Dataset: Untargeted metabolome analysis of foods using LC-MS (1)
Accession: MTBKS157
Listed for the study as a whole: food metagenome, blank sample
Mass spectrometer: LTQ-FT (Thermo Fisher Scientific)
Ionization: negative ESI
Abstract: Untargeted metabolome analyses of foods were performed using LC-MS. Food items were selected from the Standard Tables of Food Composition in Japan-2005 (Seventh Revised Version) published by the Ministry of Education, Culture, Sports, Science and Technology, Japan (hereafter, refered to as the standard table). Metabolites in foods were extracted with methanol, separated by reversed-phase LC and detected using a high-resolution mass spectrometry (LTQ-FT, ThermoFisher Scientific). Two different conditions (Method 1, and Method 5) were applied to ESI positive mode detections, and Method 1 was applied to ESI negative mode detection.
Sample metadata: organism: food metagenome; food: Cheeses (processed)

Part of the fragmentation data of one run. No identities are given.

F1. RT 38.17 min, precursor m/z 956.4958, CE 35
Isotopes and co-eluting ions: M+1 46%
mz | norm. int.
427.0338 | 24
470.1726 | 18
582.2491 | 20
711.2261 | 21
850.9120 | 23
866.6950 | 29
912.5891 | 25
920.6330 | 28
938.5650 | 100
939.4975 | 58

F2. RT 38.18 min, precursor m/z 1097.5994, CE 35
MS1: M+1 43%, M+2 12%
mz | norm. int.
624.4518 | 20
642.3553 | 4
923.4224 | 14
941.6074 | 19
1037.7136 | 6
1055.6156 | 9
1062.6464 | 5
1079.5916 | 100
1080.6028 | 12

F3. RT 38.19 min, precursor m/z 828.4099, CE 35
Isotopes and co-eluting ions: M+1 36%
mz | norm. int.
454.2150 | 10
679.3430 | 9
697.4925 | 15
793.4608 | 11
810.4796 | 100
811.3779 | 19

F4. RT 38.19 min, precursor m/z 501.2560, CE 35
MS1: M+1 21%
mz | norm. int.
197.1178 | 7
241.1378 | 100
242.1868 | 10
483.3095 | 38
484.3503 | 8

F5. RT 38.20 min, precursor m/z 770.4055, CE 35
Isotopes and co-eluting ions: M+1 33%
mz | norm. int.
241.1161 | 11
267.2982 | 70
285.1860 | 100
382.2791 | 47
399.3053 | 16
400.2775 | 17
510.3209 | 66
528.4960 | 9
752.4171 | 54
753.4938 | 41

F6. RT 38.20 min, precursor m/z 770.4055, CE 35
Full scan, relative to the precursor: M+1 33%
mz | norm. int.
267.1993 | 65
285.2199 | 100
286.3086 | 16
382.1973 | 45
400.3126 | 19
510.2661 | 54
511.2881 | 23
752.4736 | 49
753.4354 | 50
754.4694 | 19

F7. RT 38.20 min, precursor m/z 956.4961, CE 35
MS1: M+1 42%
mz | norm. int.
567.6917 | 14
810.4024 | 23
828.5527 | 23
892.6868 | 23
911.8314 | 35
912.7898 | 24
924.6646 | 24
934.4236 | 18
938.4946 | 100
939.5322 | 56

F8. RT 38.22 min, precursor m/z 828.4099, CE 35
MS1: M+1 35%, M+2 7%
mz | norm. int.
339.3270 | 5
454.3748 | 9
679.3961 | 9
697.4868 | 17
793.5596 | 10
810.4534 | 100
811.3926 | 18

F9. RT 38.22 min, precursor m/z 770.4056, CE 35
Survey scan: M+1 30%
mz | norm. int.
267.2249 | 57
285.2000 | 100
286.3093 | 15
382.2745 | 50
400.2505 | 23
510.3005 | 64
511.4147 | 15
752.4315 | 52
753.4116 | 57
754.4387 | 14

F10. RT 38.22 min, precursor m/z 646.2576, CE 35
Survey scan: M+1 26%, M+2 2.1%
mz | norm. int.
566.3229 | 18
628.2731 | 100

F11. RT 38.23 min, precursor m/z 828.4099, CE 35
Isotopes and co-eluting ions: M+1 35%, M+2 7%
mz | norm. int.
454.3291 | 5
455.3622 | 6
680.4113 | 6
698.4543 | 14
794.5435 | 10
811.4669 | 100
812.4662 | 54
813.5047 | 5

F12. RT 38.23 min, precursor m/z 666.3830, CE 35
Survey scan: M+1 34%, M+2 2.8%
mz | norm. int.
412.3119 | 5
604.5019 | 5
622.4489 | 100

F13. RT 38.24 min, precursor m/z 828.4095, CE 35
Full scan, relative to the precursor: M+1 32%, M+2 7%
mz | norm. int.
339.3495 | 4
454.2943 | 10
582.3946 | 4
600.5333 | 4
679.3306 | 10
697.3692 | 17
793.4551 | 11
810.4545 | 100
811.3917 | 18

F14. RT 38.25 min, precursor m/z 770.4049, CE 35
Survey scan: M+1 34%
mz | norm. int.
267.2267 | 56
285.2024 | 100
382.2269 | 47
399.2975 | 19
400.2571 | 18
510.2502 | 59
511.2130 | 15
752.4905 | 56
753.4305 | 49
754.4631 | 15

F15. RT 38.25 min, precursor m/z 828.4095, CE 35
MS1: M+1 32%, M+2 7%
mz | norm. int.
454.2898 | 9
679.4261 | 8
697.3687 | 18
698.4646 | 6
793.4795 | 10
810.4594 | 100
811.4225 | 56
812.4139 | 8

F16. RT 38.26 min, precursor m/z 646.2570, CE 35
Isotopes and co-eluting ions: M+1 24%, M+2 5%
mz | norm. int.
566.3545 | 19
628.2509 | 100

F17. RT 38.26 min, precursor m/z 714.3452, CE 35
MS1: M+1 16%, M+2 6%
mz | norm. int.
340.3208 | 9
358.1277 | 18
468.3257 | 82
473.3585 | 25
565.3691 | 18
583.4825 | 8
600.3124 | 9
680.3196 | 18
696.4008 | 100
697.4046 | 69

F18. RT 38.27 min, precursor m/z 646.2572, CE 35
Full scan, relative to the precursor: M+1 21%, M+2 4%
mz | norm. int.
566.3951 | 18
628.2700 | 100

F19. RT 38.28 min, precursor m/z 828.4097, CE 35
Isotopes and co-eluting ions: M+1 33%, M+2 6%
mz | norm. int.
454.2565 | 10
679.4042 | 9
697.3701 | 13
698.3934 | 4
793.4088 | 10
794.4634 | 5
810.4406 | 100
811.4119 | 57
812.4896 | 8

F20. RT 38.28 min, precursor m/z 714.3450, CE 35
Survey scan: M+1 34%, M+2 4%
mz | norm. int.
358.3201 | 12
468.3560 | 91
473.2583 | 22
486.4410 | 8
565.3161 | 15
583.2004 | 12
600.4446 | 12
680.4207 | 16
696.3948 | 100
697.3560 | 71

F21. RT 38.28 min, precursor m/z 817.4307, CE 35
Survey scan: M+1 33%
mz | norm. int.
725.4391 | 6
729.5314 | 9
737.3759 | 5
743.5240 | 5
755.4384 | 24
769.4158 | 6
773.4742 | 100
787.4299 | 12
799.3815 | 30

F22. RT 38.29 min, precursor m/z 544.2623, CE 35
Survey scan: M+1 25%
mz | norm. int.
201.1132 | 6
240.1677 | 6
298.1955 | 4
339.3431 | 6
411.2540 | 6
429.2780 | 16
454.3440 | 4
508.2526 | 6
526.2986 | 100
527.2310 | 17

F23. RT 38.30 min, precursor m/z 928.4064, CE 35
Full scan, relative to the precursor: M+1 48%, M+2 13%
mz | norm. int.
719.5439 | 6
848.3607 | 9
910.4085 | 100

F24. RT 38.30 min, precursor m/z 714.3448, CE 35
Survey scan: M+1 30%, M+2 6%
mz | norm. int.
340.3049 | 8
358.2952 | 17
468.3202 | 100
473.3459 | 23
565.3494 | 14
583.4964 | 10
600.4796 | 13
680.4661 | 19
696.4139 | 97
697.3845 | 72

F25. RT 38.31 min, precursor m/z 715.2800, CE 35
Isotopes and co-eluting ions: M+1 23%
mz | norm. int.
468.3303 | 34
469.3752 | 9
473.1917 | 11
653.1941 | 18
671.3270 | 39
679.3408 | 9
680.3657 | 7
696.5336 | 44
697.3632 | 100
698.3552 | 8

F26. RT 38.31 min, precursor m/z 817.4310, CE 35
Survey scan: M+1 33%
mz | norm. int.
725.4625 | 6
729.5947 | 7
737.5557 | 5
743.4380 | 5
755.4993 | 22
769.4044 | 6
773.4420 | 100
787.4371 | 12
798.9243 | 6
799.5652 | 25

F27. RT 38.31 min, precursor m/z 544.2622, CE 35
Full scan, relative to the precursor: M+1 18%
mz | norm. int.
201.0933 | 6
240.1831 | 5
339.3663 | 6
411.2378 | 5
429.3550 | 13
508.2737 | 8
526.2910 | 100
527.2803 | 19

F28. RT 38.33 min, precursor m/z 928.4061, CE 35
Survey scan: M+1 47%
mz | norm. int.
719.4962 | 6
848.4345 | 10
910.3564 | 100

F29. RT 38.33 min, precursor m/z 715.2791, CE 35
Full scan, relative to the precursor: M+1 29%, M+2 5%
mz | norm. int.
455.2392 | 10
468.3154 | 31
473.3763 | 9
653.3196 | 18
671.3986 | 41
679.3244 | 7
680.3782 | 7
696.5109 | 34
697.3873 | 100
698.3475 | 8

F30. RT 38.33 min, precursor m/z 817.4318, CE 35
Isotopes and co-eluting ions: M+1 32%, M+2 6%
mz | norm. int.
725.5382 | 7
729.5396 | 8
737.5079 | 6
743.5041 | 6
755.4820 | 23
769.4229 | 5
773.4853 | 100
787.4751 | 13
799.4543 | 30

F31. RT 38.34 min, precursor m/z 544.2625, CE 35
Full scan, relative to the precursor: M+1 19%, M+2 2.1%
mz | norm. int.
201.1984 | 6
240.1531 | 6
339.3030 | 5
411.3101 | 5
429.3250 | 14
454.4003 | 5
508.2820 | 7
526.3347 | 100
527.3066 | 19

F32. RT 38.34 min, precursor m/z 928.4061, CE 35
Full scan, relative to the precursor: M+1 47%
mz | norm. int.
719.5041 | 4
848.3932 | 7
910.3768 | 100
911.3212 | 17

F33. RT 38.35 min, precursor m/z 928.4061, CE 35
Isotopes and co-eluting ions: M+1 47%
mz | norm. int.
719.4632 | 5
848.4940 | 9
910.3622 | 100

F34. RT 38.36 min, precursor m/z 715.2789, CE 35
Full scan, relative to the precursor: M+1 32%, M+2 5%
mz | norm. int.
358.2836 | 5
455.1754 | 9
468.3315 | 24
473.2858 | 6
653.3177 | 21
671.4122 | 39
679.2928 | 8
696.4309 | 23
697.3757 | 100
698.4407 | 5

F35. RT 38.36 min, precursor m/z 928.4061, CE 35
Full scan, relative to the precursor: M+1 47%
mz | norm. int.
719.4710 | 4
848.3829 | 7
910.4041 | 100
911.3780 | 23

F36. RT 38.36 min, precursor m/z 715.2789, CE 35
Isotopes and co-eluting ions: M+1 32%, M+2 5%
mz | norm. int.
455.2457 | 13
467.2512 | 6
469.3290 | 7
653.3161 | 19
654.3936 | 7
671.3375 | 50
672.4107 | 14
679.2701 | 7
697.3107 | 100
698.3292 | 42

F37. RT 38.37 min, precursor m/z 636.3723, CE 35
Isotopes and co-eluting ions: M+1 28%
mz | norm. int.
238.1327 | 9
334.2898 | 6
352.2413 | 29
397.3331 | 100

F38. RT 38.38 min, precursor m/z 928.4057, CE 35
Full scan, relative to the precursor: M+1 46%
mz | norm. int.
719.4823 | 4
848.3661 | 8
910.3911 | 100
911.4380 | 19

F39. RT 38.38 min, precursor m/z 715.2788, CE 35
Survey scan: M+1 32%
mz | norm. int.
455.1514 | 9
467.2637 | 6
469.3353 | 5
653.3246 | 21
654.3954 | 7
671.3391 | 45
672.4001 | 14
679.2986 | 8
697.3056 | 100
698.3514 | 37

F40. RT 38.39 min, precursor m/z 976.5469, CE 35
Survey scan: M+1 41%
mz | norm. int.
847.5988 | 5
928.6844 | 11
946.5857 | 100
958.5441 | 40

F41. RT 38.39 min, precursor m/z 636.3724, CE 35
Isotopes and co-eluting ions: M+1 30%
mz | norm. int.
238.2247 | 8
334.2579 | 7
352.2206 | 30
397.3356 | 100

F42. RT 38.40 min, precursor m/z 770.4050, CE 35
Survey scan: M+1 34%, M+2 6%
mz | norm. int.
267.1595 | 54
268.2202 | 34
285.2075 | 100
286.2201 | 63
382.2053 | 32
383.3026 | 34
511.3688 | 56
753.4484 | 41
754.4175 | 84
755.4406 | 46

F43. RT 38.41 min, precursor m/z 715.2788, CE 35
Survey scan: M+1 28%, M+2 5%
mz | norm. int.
357.3309 | 5
455.3017 | 9
467.2831 | 6
653.3237 | 21
654.3988 | 7
671.3872 | 48
672.3735 | 14
679.2798 | 7
697.3686 | 100
698.3435 | 39

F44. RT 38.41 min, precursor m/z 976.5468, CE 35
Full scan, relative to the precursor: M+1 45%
mz | norm. int.
847.5764 | 6
928.5647 | 10
946.5732 | 100
958.5471 | 38

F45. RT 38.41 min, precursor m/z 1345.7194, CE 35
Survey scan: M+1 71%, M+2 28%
mz | norm. int.
541.4471 | 10
559.4238 | 5
931.5669 | 4
942.5374 | 5
960.5973 | 13
1026.6063 | 9
1070.6790 | 63
1088.5565 | 4
1198.6377 | 4
1327.6144 | 100

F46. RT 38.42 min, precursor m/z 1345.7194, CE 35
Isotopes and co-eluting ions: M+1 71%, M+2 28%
mz | norm. int.
541.3696 | 13
942.4812 | 6
960.5635 | 15
961.6420 | 6
1026.5912 | 8
1070.6165 | 74
1071.6228 | 29
1199.5610 | 6
1327.6644 | 100
1328.6852 | 46

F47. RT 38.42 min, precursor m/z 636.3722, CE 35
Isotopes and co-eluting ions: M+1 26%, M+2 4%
mz | norm. int.
238.2206 | 9
334.2811 | 7
352.2341 | 28
397.3314 | 100

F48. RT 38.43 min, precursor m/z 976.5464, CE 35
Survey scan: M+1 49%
mz | norm. int.
847.5491 | 6
928.5562 | 9
946.5839 | 100
958.5237 | 36

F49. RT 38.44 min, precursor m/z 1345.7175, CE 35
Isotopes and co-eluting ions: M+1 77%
mz | norm. int.
541.3670 | 12
559.3881 | 6
931.6433 | 5
959.6996 | 5
960.6451 | 13
1026.6854 | 9
1070.5854 | 71
1088.6611 | 4
1198.5945 | 4
1327.6072 | 100

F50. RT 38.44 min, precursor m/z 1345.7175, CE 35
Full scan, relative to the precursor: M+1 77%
mz | norm. int.
541.3622 | 15
559.3182 | 8
931.5762 | 8
960.5490 | 17
1026.5510 | 11
1070.5762 | 83
1071.6272 | 43
1199.6006 | 9
1327.6429 | 100
1328.7228 | 68

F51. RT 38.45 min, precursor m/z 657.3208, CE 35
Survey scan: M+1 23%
mz | norm. int.
316.2579 | 4
323.2769 | 6
340.2281 | 8
468.3104 | 100
486.3869 | 10
526.3247 | 4
639.3630 | 19
640.3787 | 18

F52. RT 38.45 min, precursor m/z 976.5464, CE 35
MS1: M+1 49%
mz | norm. int.
847.6384 | 7
928.6014 | 11
929.5860 | 5
946.6014 | 100
947.6255 | 55
958.6165 | 37
959.6855 | 22

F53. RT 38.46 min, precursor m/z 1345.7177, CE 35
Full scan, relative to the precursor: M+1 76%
mz | norm. int.
541.3695 | 12
931.5905 | 8
942.4916 | 7
959.9722 | 9
960.5818 | 13
1026.7123 | 12
1070.5605 | 81
1199.5922 | 8
1327.1558 | 8
1327.7751 | 100

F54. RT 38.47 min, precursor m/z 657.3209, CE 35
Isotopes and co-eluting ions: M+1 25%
mz | norm. int.
323.2769 | 6
340.2438 | 8
468.2936 | 100
486.3793 | 8
639.3293 | 19
640.4138 | 16

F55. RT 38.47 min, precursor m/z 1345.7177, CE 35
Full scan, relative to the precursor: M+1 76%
mz | norm. int.
541.4059 | 15
943.5491 | 7
960.5851 | 16
961.5516 | 8
1026.5568 | 9
1070.5894 | 90
1071.5948 | 32
1199.7090 | 7
1327.6440 | 100
1328.6348 | 54

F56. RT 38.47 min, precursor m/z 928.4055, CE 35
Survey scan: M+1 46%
mz | norm. int.
849.3930 | 6
850.4625 | 9
911.3907 | 70
912.3552 | 100

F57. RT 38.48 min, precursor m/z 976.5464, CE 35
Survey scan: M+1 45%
mz | norm. int.
847.6075 | 8
928.6230 | 11
929.6570 | 6
946.6437 | 100
947.6148 | 51
958.5656 | 37
959.5837 | 19

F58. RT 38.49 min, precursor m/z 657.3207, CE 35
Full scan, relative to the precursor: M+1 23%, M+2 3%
mz | norm. int.
316.2123 | 4
323.2799 | 6
340.2424 | 7
468.3188 | 100
486.3099 | 8
639.4106 | 20
640.4003 | 17

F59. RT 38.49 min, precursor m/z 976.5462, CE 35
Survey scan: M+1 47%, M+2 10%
mz | norm. int.
847.5909 | 7
848.6360 | 4
928.5928 | 12
929.6220 | 6
946.6641 | 100
947.6661 | 60
958.5727 | 40
959.5535 | 26

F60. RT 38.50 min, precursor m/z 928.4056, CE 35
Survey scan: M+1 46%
mz | norm. int.
721.5206 | 4
850.4402 | 9
911.3120 | 57
912.3492 | 100

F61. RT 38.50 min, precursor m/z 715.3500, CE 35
mz | norm. int.
358.2150 | 13
455.3245 | 10
468.3463 | 7
473.2761 | 24
565.3045 | 12
653.4759 | 26
671.4260 | 48
679.2182 | 9
696.5662 | 88
697.4017 | 100

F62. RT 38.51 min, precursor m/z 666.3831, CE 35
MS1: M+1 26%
mz | norm. int.
412.3265 | 6
622.4449 | 100

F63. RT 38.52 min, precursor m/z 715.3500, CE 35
mz | norm. int.
358.2809 | 12
455.3786 | 10
467.2520 | 7
473.3364 | 20
565.3658 | 13
653.3339 | 19
671.3604 | 49
679.3558 | 6
696.5579 | 77
697.3981 | 100

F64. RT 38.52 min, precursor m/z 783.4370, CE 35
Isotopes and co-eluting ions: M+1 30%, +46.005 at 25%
mz | norm. int.
452.3720 | 5
606.4572 | 15
618.3971 | 7
696.4926 | 33
723.4682 | 9
735.4227 | 5
741.5305 | 9
753.4734 | 100
765.4216 | 21
766.4681 | 13

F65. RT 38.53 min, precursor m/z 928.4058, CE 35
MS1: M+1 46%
mz | norm. int.
720.4290 | 5
849.4080 | 7
850.5113 | 8
911.3911 | 100
912.3834 | 67

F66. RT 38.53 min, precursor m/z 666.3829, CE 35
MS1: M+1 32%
mz | norm. int.
412.3890 | 6
604.3868 | 5
622.4338 | 100

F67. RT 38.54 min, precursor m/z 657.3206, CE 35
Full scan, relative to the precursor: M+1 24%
mz | norm. int.
323.2560 | 5
340.3235 | 6
468.3314 | 100
469.3627 | 31
486.3748 | 9
639.3351 | 16
640.3518 | 26
641.4828 | 6

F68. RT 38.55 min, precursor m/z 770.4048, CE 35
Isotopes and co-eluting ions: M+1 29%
mz | norm. int.
267.1993 | 71
285.1906 | 100
382.2516 | 51
399.2387 | 16
400.4155 | 17
510.4026 | 64
528.4252 | 9
639.2352 | 18
752.4769 | 70
753.5508 | 48

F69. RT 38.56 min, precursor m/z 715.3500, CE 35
mz | norm. int.
357.3066 | 7
358.2925 | 13
455.2418 | 11
473.2908 | 22
565.3179 | 11
653.2512 | 26
671.3904 | 49
679.2535 | 11
696.5992 | 87
697.3704 | 100

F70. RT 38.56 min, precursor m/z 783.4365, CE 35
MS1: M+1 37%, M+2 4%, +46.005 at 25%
mz | norm. int.
606.4479 | 14
618.5145 | 8
691.4631 | 5
696.5098 | 35
723.5139 | 9
736.5961 | 5
741.6044 | 10
753.5649 | 100
765.4239 | 23
766.5109 | 15

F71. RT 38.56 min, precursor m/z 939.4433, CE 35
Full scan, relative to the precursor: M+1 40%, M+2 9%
mz | norm. int.
500.3741 | 27
695.5078 | 10
723.4796 | 14
774.3487 | 10
792.4614 | 8
793.4329 | 9
810.4592 | 100
824.4854 | 31
921.4114 | 33
922.5011 | 41

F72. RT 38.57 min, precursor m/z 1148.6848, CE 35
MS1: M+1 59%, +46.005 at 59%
mz | norm. int.
375.3346 | 13
531.4144 | 4
715.5868 | 37
766.5374 | 15
791.5974 | 12
808.5740 | 86
921.6666 | 5
1106.6639 | 100
1131.6440 | 85

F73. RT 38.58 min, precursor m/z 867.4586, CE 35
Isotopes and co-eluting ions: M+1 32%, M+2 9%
mz | norm. int.
339.2466 | 37
436.2544 | 14
454.2580 | 21
540.4015 | 7
697.5069 | 6
735.4727 | 5
752.4938 | 52
832.5498 | 5
849.4318 | 100
850.5416 | 27

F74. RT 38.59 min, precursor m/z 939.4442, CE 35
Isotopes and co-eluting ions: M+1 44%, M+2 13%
mz | norm. int.
371.3141 | 11
500.3407 | 32
695.4031 | 11
723.5071 | 12
774.4834 | 11
792.4783 | 11
810.4547 | 100
824.5151 | 34
921.5712 | 41
922.5748 | 34

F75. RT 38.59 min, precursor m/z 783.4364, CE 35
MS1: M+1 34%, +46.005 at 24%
mz | norm. int.
452.4634 | 5
606.4484 | 14
618.5740 | 5
696.5605 | 33
723.5311 | 9
735.4860 | 5
741.5376 | 8
753.5125 | 100
765.4497 | 22
766.4958 | 11

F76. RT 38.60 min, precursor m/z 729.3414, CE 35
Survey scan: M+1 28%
mz | norm. int.
468.3092 | 35
711.4092 | 100
712.3943 | 9

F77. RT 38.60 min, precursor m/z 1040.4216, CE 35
mz | norm. int.
674.3770 | 8
893.5581 | 9
907.4668 | 8
911.5568 | 22
912.5930 | 15
924.5172 | 100
925.5205 | 33
942.4666 | 86
1021.4485 | 22
1022.4656 | 48

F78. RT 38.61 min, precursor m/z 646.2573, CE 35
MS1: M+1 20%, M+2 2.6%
mz | norm. int.
566.3063 | 17
628.2884 | 100

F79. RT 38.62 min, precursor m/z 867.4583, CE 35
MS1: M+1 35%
mz | norm. int.
339.3298 | 37
436.2498 | 17
454.2612 | 23
540.4361 | 6
697.5485 | 8
735.3394 | 8
752.4930 | 48
832.4089 | 7
849.4455 | 100
850.5082 | 30

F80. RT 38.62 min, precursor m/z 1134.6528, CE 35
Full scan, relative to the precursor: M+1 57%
mz | norm. int.
436.3125 | 11
533.3500 | 5
551.4358 | 7
907.5579 | 4
1019.6724 | 65
1099.6606 | 7
1116.6274 | 100
1117.6060 | 25

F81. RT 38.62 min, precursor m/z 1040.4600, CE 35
mz | norm. int.
674.3994 | 8
893.5593 | 10
907.5422 | 7
911.5297 | 21
912.5464 | 13
924.5070 | 100
925.6140 | 38
942.5150 | 70
1021.4307 | 23
1022.4788 | 51

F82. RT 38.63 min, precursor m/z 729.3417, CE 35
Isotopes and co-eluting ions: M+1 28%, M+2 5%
mz | norm. int.
468.3335 | 35
694.3406 | 4
711.4127 | 100
712.4117 | 6

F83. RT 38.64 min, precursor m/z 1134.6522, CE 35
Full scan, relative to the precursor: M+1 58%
mz | norm. int.
436.4133 | 9
533.4215 | 4
551.3922 | 6
1019.6089 | 52
1099.5626 | 8
1116.6174 | 100
1117.6370 | 23

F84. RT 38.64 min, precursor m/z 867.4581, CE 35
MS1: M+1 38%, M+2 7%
mz | norm. int.
339.2438 | 34
436.2713 | 15
454.3865 | 19
540.4678 | 7
697.4290 | 8
735.4398 | 6
752.4870 | 48
832.4188 | 9
849.5197 | 100
850.4621 | 28

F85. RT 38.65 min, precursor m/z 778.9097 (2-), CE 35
mz | norm. int.
354.2489 | 21
457.0770 | 9
505.4504 | 19
514.5360 | 70
572.1155 | 8
721.6808 | 100
760.8854 | 8
770.0732 | 48
1070.5823 | 27
1071.5713 | 12

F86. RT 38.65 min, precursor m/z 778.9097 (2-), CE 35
mz | norm. int.
354.2625 | 16
457.0548 | 15
505.5773 | 24
514.5392 | 90
694.0161 | 17
721.6721 | 100
722.4894 | 16
770.1203 | 100
1070.5986 | 31
1071.6354 | 19

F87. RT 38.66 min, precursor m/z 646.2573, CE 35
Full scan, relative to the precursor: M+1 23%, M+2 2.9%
mz | norm. int.
566.3187 | 20
628.2535 | 100

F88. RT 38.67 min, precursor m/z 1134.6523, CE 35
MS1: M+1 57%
mz | norm. int.
436.4412 | 12
533.4341 | 5
551.4016 | 5
907.5375 | 5
1019.6693 | 59
1099.5977 | 7
1116.6118 | 100
1117.6879 | 26

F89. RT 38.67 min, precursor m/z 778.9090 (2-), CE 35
mz | norm. int.
354.2733 | 11
451.2684 | 7
457.0833 | 13
505.5066 | 16
514.6117 | 63
685.1507 | 7
721.6728 | 100
770.1223 | 52
1070.5618 | 24
1071.6294 | 12

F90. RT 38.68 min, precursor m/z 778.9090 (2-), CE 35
mz | norm. int.
354.2944 | 14
457.0187 | 13
505.5457 | 20
514.5400 | 78
694.1636 | 15
721.7927 | 93
722.5699 | 19
770.1130 | 100
1070.5839 | 26
1071.5967 | 15

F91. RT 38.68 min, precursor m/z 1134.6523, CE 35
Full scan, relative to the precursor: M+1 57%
mz | norm. int.
436.3504 | 12
533.2751 | 7
551.4193 | 8
907.5844 | 6
1019.7397 | 55
1020.7188 | 30
1099.6501 | 5
1116.6403 | 100
1117.6287 | 81
1118.7130 | 18

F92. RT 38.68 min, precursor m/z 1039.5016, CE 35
mz | norm. int.
674.3735 | 12
893.5380 | 16
907.4800 | 9
911.5364 | 27
924.5372 | 100
925.5310 | 65
942.4426 | 34
998.4587 | 8
1021.4111 | 28
1022.4939 | 64

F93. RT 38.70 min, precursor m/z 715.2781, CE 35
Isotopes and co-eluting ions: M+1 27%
mz | norm. int.
357.1975 | 5
411.1992 | 5
455.1077 | 11
467.2400 | 6
653.2994 | 26
671.3505 | 49
679.2825 | 9
696.6320 | 17
697.3080 | 100

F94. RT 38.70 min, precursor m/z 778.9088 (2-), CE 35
mz | norm. int.
354.2780 | 19
456.8590 | 12
505.3340 | 16
514.3433 | 59
514.9971 | 27
721.7031 | 100
770.1187 | 53
914.5498 | 12
1070.5657 | 36
1071.7307 | 14

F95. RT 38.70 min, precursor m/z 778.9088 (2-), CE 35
mz | norm. int.
354.2047 | 14
457.0004 | 16
505.3378 | 15
514.3650 | 51
515.1023 | 40
721.5001 | 57
722.1292 | 69
770.2194 | 100
1070.6096 | 28
1071.6653 | 16

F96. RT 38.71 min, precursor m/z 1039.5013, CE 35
mz | norm. int.
674.4238 | 12
893.5156 | 16
907.4984 | 11
911.5481 | 32
924.5356 | 100
925.5466 | 73
942.4723 | 24
998.6809 | 10
1021.4729 | 27
1022.4829 | 77

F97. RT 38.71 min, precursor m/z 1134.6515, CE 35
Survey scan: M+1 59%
mz | norm. int.
436.4121 | 10
533.3226 | 7
551.3659 | 8
907.5569 | 4
1019.7400 | 50
1020.7189 | 31
1099.5820 | 5
1116.6526 | 100
1117.6267 | 80
1118.7012 | 12

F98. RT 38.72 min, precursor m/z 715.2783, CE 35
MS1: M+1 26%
mz | norm. int.
357.1658 | 5
455.1595 | 8
467.3423 | 7
653.2856 | 23
671.3627 | 48
679.2783 | 9
697.2501 | 100

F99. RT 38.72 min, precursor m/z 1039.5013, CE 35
mz | norm. int.
517.5103 | 6
674.4056 | 10
893.5411 | 11
907.4452 | 8
911.5024 | 21
924.5699 | 100
925.5135 | 45
942.4464 | 9
1021.4578 | 30
1022.4583 | 50

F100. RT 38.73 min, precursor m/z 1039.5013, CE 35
mz | norm. int.
517.4724 | 5
656.5134 | 4
657.4934 | 5
674.4854 | 12
787.5684 | 4
907.5686 | 9
924.5204 | 100
1021.4486 | 30
